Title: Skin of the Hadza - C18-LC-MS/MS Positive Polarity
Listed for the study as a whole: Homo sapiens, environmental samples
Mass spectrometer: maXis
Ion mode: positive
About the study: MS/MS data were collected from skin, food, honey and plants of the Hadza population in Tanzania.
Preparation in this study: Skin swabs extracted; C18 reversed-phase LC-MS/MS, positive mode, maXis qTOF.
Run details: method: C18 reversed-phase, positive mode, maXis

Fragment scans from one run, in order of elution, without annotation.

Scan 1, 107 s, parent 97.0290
97.029   100

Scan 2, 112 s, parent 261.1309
84.962   40
138.100   46
144.000   38
144.999   34
165.088   42
183.043   52
203.032   31
203.991   43
207.133   37
217.127   32
221.024   40
233.111   37
237.969   42
261.128   100

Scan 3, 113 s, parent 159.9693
95.084   42
97.969   79
99.078   50
113.962   79
118.968   38
127.035   38
131.050   41
137.990   64
140.989   11
141.957   75
159.968   100

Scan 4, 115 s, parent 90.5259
79.019   62
81.080   12
88.021   100
90.528   54

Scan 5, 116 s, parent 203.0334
118.000   68
140.977   72
143.997   100
144.990   74
158.081   48
161.946   78
162.011   56
163.003   49
167.067   72
170.097   51
178.974   72
180.013   54
184.096   46
198.005   59

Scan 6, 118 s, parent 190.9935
130.090   14
138.985   14
139.984   52
140.984   12
143.996   16
144.964   14
148.890   14
148.971   14
149.965   28
167.978   100
168.009   21
168.979   14
169.976   14
181.042   12

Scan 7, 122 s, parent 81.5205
79.017   100

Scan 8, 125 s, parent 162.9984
80.944   40
84.960   28
101.059   28
120.978   30
121.970   74
122.965   30
139.983   100
140.032   40
140.058   43
140.979   35
143.955   33
157.998   35
160.004   43
162.998   35

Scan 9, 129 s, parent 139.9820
80.944   17
84.090   15
95.047   14
98.985   35
116.965   47
121.972   34
130.005   2
131.974   20
138.044   16
139.981   100

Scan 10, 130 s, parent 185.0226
84.961   28
101.958   34
117.000   35
127.975   63
131.018   32
143.965   51
143.998   100
156.070   27
160.979   38
162.006   47
163.001   24
163.944   24
169.091   45
179.955   24

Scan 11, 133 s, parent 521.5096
150.966   44
152.996   43
229.044   47
346.802   48
371.098   71
372.874   43
374.011   52
392.982   58
429.893   49
442.487   52
459.132   54
498.494   100
498.987   49
507.503   93

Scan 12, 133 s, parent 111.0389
87.004   100
88.021   75
96.005   29
97.027   35
98.016   31
99.012   45
99.108   9
99.130   11
108.959   10
109.035   29

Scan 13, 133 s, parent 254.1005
87.047   46
97.064   57
131.071   47
164.147   40
170.977   40
172.098   100
173.100   45
178.077   55
181.912   37
195.102   59
196.968   41
229.989   42
234.927   47
239.147   57

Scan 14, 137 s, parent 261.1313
89.024   33
123.112   46
182.089   34
190.111   34
197.004   41
203.029   44
204.034   37
205.077   30
214.924   31
222.003   38
232.062   45
236.933   40
254.943   57
261.134   100

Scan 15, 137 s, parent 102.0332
79.018   57
81.001   16
84.958   15
87.940   26
88.003   8
88.024   100
90.023   22
91.028   24
91.900   22
93.038   7
97.029   43

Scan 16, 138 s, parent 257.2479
115.017   49
124.123   62
133.084   52
163.026   66
193.045   52
203.066   58
211.161   44
214.983   59
217.958   60
221.166   69
235.934   72
239.141   52
240.152   48
257.246   100

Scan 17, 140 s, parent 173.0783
114.091   34
115.975   32
116.966   33
129.050   43
132.007   71
132.951   46
133.929   48
144.965   44
149.943   39
150.012   31
153.039   48
154.947   31
155.105   36
173.077   100

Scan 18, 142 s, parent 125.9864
84.961   100
88.026   28
93.021   33
108.967   25
125.986   48

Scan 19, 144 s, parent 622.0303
333.932   16
337.111   18
368.812   19
389.891   17
429.003   17
508.963   17
532.164   20
533.508   22
540.022   17
544.754   23
558.028   22
585.387   19
603.506   20
622.036   100

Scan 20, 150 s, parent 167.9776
84.961   27
85.962   20
122.078   24
125.954   23
125.985   23
126.963   21
130.970   26
139.985   33
143.936   19
143.992   21
144.961   47
151.034   19
151.095   22
167.975   100

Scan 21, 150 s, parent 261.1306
133.086   25
144.990   40
147.974   39
162.009   32
179.000   32
181.017   50
203.032   32
204.031   28
207.052   36
207.141   28
219.124   33
233.102   26
238.024   28
261.132   100

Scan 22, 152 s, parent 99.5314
80.994   68
87.003   52
88.026   55
88.104   31
96.010   80
96.968   80
97.032   100

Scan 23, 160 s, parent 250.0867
90.093   44
101.027   59
101.059   67
114.087   48
133.969   53
146.977   43
172.097   65
182.962   100
191.034   58
191.922   69
206.992   51
210.993   58
227.994   44
232.071   51

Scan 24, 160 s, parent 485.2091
172.101   100
194.079   42
259.009   46
273.092   42
273.970   46
339.224   50
352.975   48
361.899   54
402.454   47
409.034   57
424.092   47
438.410   46
441.212   47
443.520   46

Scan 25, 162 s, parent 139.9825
79.022   37
82.026   100
95.972   46
97.079   58
97.971   55
98.957   57
105.065   36
113.041   77
114.972   38
121.972   42
124.081   55
125.968   32
139.984   36

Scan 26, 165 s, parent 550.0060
133.966   56
173.108   78
294.920   63
297.997   63
326.837   57
448.171   69
480.019   59
499.732   55
519.212   78
519.512   67
520.849   69
526.984   87
527.488   100
531.644   58

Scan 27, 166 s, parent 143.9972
84.042   57
84.959   36
85.044   12
90.988   53
98.977   39
99.042   36
104.006   42
109.037   62
120.022   65
122.019   82
125.989   100
127.039   54
143.997   29

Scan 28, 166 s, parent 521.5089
250.911   70
279.906   45
309.033   48
325.047   46
342.075   47
390.082   42
426.256   55
439.209   46
442.018   68
498.485   100
505.500   44
507.499   44
507.535   42
509.504   47

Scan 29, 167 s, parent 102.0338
75.009   7
79.018   100
82.022   25
84.960   35
88.023   86
91.026   22
97.028   61

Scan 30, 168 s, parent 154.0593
83.012   19
84.962   24
102.012   19
109.046   13
113.962   17
117.933   14
119.878   18
127.035   34
130.984   13
131.981   23
136.052   21
141.049   17
151.033   14
154.060   100

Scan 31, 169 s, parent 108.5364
89.067   17
90.950   64
95.012   83
96.007   58
97.026   100
97.992   54
98.014   70

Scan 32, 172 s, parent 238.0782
90.061   17
124.164   20
127.036   15
133.086   17
141.048   19
149.057   19
151.095   16
169.046   77
172.102   23
192.139   19
213.920   22
215.038   17
225.136   20
238.077   100

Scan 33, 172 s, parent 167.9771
84.961   100
102.968   63
115.968   45
116.970   55
126.948   55
145.963   53
146.026   58
149.939   52
149.964   57
151.076   49
151.095   45
155.988   66
162.012   66
167.976   76

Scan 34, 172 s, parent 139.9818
82.028   35
97.986   46
98.955   40
111.043   27
116.965   50
120.988   49
121.071   37
121.970   70
122.056   67
131.038   60
139.983   100

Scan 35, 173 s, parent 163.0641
84.963   28
98.953   14
106.031   15
112.952   10
131.029   17
137.981   21
138.983   21
139.983   100
140.029   18
140.980   20
141.991   26
151.063   22

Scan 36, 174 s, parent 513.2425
133.072   52
169.043   100
215.067   50
268.114   91
269.116   52
342.803   55
347.846   52
359.082   78
404.402   51
414.917   65
434.857   63
443.167   54
470.561   78
485.694   61

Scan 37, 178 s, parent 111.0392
87.003   100
88.025   62
97.029   64
98.006   36
99.013   92
100.012   58
102.040   33
108.869   28

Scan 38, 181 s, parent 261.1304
101.059   18
127.113   23
142.910   19
154.998   21
162.012   17
209.042   22
210.084   26
219.100   18
220.020   18
222.047   24
229.112   22
238.027   27
252.030   18
261.132   100

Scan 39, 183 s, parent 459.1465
163.079   8
173.100   7
181.049   17
183.869   11
241.070   100
242.073   23
297.236   11
335.207   7
345.060   9
377.212   7
384.838   7
392.835   7
414.257   7
442.046   8

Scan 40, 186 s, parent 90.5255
76.337   7
78.958   27
79.016   17
81.521   29
88.023   100
90.526   31

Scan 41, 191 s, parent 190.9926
105.976   24
121.975   31
125.988   24
130.082   24
143.926   31
149.970   27
158.045   25
166.983   48
167.978   100
168.062   24
170.091   23
175.996   25
176.041   30
186.990   26

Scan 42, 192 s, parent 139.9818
82.026   100
95.979   44
96.075   13
97.067   66
99.952   14
115.008   43
120.981   28
139.983   88

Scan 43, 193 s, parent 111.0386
79.018   89
87.004   80
88.023   70
89.043   93
96.007   61
97.026   57
98.030   88
100.014   66
100.032   70
106.035   100
108.018   77
109.035   92

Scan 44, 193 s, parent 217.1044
133.965   21
139.999   16
151.988   19
158.080   19
177.094   24
177.949   19
183.096   24
184.957   16
186.925   18
195.055   20
199.981   15
203.142   22
213.945   15
217.103   100

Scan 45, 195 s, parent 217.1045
87.043   19
129.066   28
131.971   12
169.985   12
172.940   21
177.930   17
178.004   27
188.100   19
193.006   34
194.942   25
194.988   35
200.001   15
207.077   24
217.102   100

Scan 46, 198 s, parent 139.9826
82.024   59
97.058   20
98.954   34
108.053   9
113.962   22
116.965   58
129.978   21
132.962   10
139.979   100

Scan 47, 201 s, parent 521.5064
178.118   44
264.037   43
276.969   54
306.983   56
386.473   51
395.902   47
422.495   64
451.501   46
489.363   55
498.490   97
503.467   53
507.500   95
507.990   100
509.907   43

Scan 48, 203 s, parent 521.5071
150.968   57
243.962   62
252.823   60
254.971   60
256.978   57
421.858   57
431.055   73
439.854   53
442.497   76
443.791   64
453.938   62
482.819   58
498.488   100
518.233   66

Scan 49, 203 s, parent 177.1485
101.095   100
102.103   44
116.948   29
137.013   47
150.012   34
158.961   51
172.104   43
173.982   48
177.149   46

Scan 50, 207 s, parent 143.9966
84.960   38
102.031   46
104.009   27
111.038   41
116.004   10
116.966   51
119.039   49
119.958   41
122.020   43
125.993   89
128.016   36
130.105   35
131.964   40
143.996   100

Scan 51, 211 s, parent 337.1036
181.012   22
186.021   23
238.948   31
250.911   24
255.031   25
255.094   26
255.946   29
277.103   20
291.105   18
292.953   28
296.866   16
310.940   16
315.002   24
337.105   100

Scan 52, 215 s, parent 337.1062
118.091   27
125.030   31
142.953   48
190.092   32
199.894   38
226.008   45
226.900   31
235.897   33
244.105   32
295.203   30
296.130   41
298.142   61
319.290   86
337.103   100

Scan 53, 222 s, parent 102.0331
79.018   100
79.032   14
79.988   10
83.048   18
84.959   25
87.908   12
88.007   17
88.023   80
88.092   6
90.866   7
92.975   15
97.028   51
97.070   9
100.034   13

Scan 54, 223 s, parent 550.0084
235.863   59
318.984   61
390.093   44
406.431   46
419.330   43
431.943   44
434.857   44
445.019   42
474.031   41
510.017   53
519.011   57
526.991   100
527.498   43
531.515   41

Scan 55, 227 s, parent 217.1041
89.056   10
151.946   19
158.074   21
171.099   12
184.076   2
188.014   24
189.927   25
198.950   19
199.088   15
199.163   17
201.115   18
217.104   100

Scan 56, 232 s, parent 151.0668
98.039   45
110.002   24
124.910   29
128.018   100
132.005   50
132.934   35
133.968   45
137.059   51
139.127   15
140.060   39
141.022   44
149.061   51

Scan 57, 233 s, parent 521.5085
234.037   36
277.148   36
277.177   34
321.917   40
326.136   40
341.236   41
370.014   35
393.048   37
399.272   40
453.556   38
498.486   53
498.995   38
507.504   100
508.507   35

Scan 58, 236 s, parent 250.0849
105.032   37
136.072   34
141.901   38
160.026   40
165.082   52
179.088   40
182.008   41
191.019   42
194.813   31
207.965   40
210.951   44
219.067   35
232.072   100
239.901   33

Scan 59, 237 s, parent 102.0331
79.016   100
88.022   85
93.963   22
97.027   71

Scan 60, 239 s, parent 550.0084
177.111   35
229.918   36
247.934   37
295.179   39
311.929   34
315.846   34
350.930   34
384.919   39
509.982   42
519.013   51
519.496   36
526.988   100
531.509   38
537.490   64
